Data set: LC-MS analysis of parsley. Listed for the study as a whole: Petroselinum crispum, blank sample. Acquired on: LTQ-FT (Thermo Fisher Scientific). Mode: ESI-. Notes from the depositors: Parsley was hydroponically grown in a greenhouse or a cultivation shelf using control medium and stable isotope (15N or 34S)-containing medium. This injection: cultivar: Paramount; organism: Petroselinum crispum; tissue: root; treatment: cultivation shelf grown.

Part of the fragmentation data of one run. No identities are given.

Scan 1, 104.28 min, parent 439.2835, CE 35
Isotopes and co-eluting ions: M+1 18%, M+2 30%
421.4774 100
381.3551 53
393.3510 29
410.2051 29
420.3981 25
377.4088 22
367.2348 19
403.1678 18
310.3715 16
256.9658 14

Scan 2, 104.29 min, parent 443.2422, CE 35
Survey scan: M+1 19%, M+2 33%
407.3638 100
398.3167 51
425.1225 31
389.4055 20
424.0830 15
397.3437 15
388.3338 14
237.0144 14
268.1502 13
401.3111 10

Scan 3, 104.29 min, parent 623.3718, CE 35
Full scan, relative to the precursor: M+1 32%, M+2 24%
587.6525 100
578.9428 89
605.5842 75
604.6313 58
577.4514 52
565.6502 38
504.9415 30
367.9051 28
219.1434 28
559.7937 26

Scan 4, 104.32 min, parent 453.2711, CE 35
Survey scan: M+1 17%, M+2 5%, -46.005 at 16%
407.3444 100
435.1374 5
301.2439 2

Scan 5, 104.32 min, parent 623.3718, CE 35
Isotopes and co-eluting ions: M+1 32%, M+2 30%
605.5082 100
579.1279 42
563.4047 34
439.4577 33
569.3610 31
587.6470 28
577.3728 27
491.5650 26
565.4006 23
494.2205 22

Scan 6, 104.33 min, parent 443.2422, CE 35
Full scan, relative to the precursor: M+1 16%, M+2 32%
425.4077 100
387.4489 96
398.9274 89
407.4038 85
375.2580 34
352.6864 27
400.4718 25
385.3148 25
293.0622 24
290.9535 19

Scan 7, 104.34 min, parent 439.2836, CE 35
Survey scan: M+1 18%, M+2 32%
394.7955 100
420.9611 46
411.3911 29
403.2986 27
311.2836 22
366.1900 19
301.3394 19
407.4922 18
380.3896 17
333.2404 15

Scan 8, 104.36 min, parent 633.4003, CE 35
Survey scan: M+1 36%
597.3913 100
224.8958 16
589.3644 7
561.5844 7
579.3326 6
603.3702 4
589.9886 4
614.4382 3
557.2703 3
574.3585 3

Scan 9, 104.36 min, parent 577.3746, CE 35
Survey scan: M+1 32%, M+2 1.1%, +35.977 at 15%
503.4365 100
485.3910 49
417.4930 14
521.4940 2
175.0121 2
493.5175 1
541.3630 1

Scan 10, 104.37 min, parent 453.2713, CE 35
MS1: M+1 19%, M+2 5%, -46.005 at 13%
407.3781 100
435.1721 5
301.1694 4

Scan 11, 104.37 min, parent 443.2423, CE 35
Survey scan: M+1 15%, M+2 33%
407.4166 100
399.3935 85
425.3242 75
387.4750 41
398.3844 39
371.0588 34
400.2731 34
349.1941 26
359.3637 26
389.0158 23

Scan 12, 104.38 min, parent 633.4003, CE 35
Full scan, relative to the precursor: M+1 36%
598.3699 100
616.1506 15
550.3034 10
596.5406 8
572.4708 7
224.9815 6
494.5436 6
464.4797 5
590.1204 4
499.6065 4

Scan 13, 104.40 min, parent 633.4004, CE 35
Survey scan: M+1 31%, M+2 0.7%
597.4160 100
224.9515 11
615.6716 5
577.6072 5
614.8581 5
586.5099 4
379.4227 4
412.2703 3
579.5125 3
616.6564 3

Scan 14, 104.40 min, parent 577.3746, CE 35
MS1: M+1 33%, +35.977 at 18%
503.4965 100
485.4956 52
417.4634 14
175.0446 3
471.4119 2
521.4932 2
562.4010 1

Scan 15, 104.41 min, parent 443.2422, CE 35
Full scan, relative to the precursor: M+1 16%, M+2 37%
407.3853 100
399.3747 34
387.4588 30
245.2821 30
424.3998 26
293.1521 19
425.4365 16
381.4398 16
260.1352 14
415.2950 13

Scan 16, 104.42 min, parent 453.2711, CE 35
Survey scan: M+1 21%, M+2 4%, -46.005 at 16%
407.3271 100
435.2957 4
301.2027 4

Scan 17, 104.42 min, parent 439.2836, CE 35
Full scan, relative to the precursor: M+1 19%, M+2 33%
395.4062 100
421.4224 78
403.4673 23
375.2890 21
376.7509 18
394.7591 18
205.1756 14
411.3012 13
365.0909 12
424.5114 11

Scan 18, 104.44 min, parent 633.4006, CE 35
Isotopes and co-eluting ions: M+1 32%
597.4318 100
615.3892 5
589.3632 3
225.0235 3
616.2969 3
505.1971 3
509.4573 2
579.7058 2
380.9859 2
595.4897 2

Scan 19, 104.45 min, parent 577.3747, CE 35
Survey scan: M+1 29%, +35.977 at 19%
503.4430 100
485.3892 53
521.4979 3
175.0507 3
562.4976 1
493.2643 1
541.2494 1

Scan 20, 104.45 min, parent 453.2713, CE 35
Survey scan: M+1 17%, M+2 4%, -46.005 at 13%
407.3590 100
301.2068 5
435.1431 5

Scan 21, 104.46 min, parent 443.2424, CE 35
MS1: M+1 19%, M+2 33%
399.3852 100
407.2442 100
353.3423 37
387.2731 30
425.3074 27
398.3379 26
293.0806 25
401.4642 22
424.4738 20
243.2878 18

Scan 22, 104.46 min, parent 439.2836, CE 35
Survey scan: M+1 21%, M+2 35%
421.3187 100
395.0080 55
367.4056 29
377.3928 26
403.3145 25
375.4622 24
376.2816 20
410.4270 16
285.1059 15
420.2866 15

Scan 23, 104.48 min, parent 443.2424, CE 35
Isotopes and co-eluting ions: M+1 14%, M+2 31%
399.3572 100
407.3951 73
425.4281 69
387.4278 42
335.3139 34
353.3509 33
424.7458 31
410.4832 29
337.2828 29
389.4091 27

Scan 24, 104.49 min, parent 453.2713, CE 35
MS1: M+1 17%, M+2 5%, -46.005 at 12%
407.3161 100
435.0483 5
301.2131 4

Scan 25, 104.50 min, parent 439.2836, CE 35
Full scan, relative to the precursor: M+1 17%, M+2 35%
421.2593 100
395.3169 33
377.7933 28
325.1644 21
377.1720 20
403.2635 19
381.4191 16
394.3419 16
359.3554 13
271.2805 12

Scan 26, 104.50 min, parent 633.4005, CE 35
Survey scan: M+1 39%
597.3406 100
615.6203 5
589.7519 4
573.4926 3
579.4226 2
594.9135 2
565.2988 2
531.5574 2
476.2559 2
588.8439 2

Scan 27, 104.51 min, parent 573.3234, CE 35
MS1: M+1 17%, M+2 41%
519.4963 100
555.6299 3
529.1886 2
537.2403 1

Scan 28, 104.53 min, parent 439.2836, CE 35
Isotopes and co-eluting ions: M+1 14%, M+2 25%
393.3784 100
421.4257 49
403.2486 33
395.3152 27
285.1258 23
367.1989 22
424.4685 15
420.1880 14
282.1707 8
351.0768 8

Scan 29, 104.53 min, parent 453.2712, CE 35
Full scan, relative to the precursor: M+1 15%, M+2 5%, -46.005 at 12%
407.3045 100
301.2872 7
434.9331 3

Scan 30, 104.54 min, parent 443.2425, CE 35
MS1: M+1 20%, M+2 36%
425.3414 100
407.4177 95
387.4701 62
399.4799 54
398.2179 53
353.4007 45
169.1512 26
414.3713 21
437.4649 19
335.1699 19
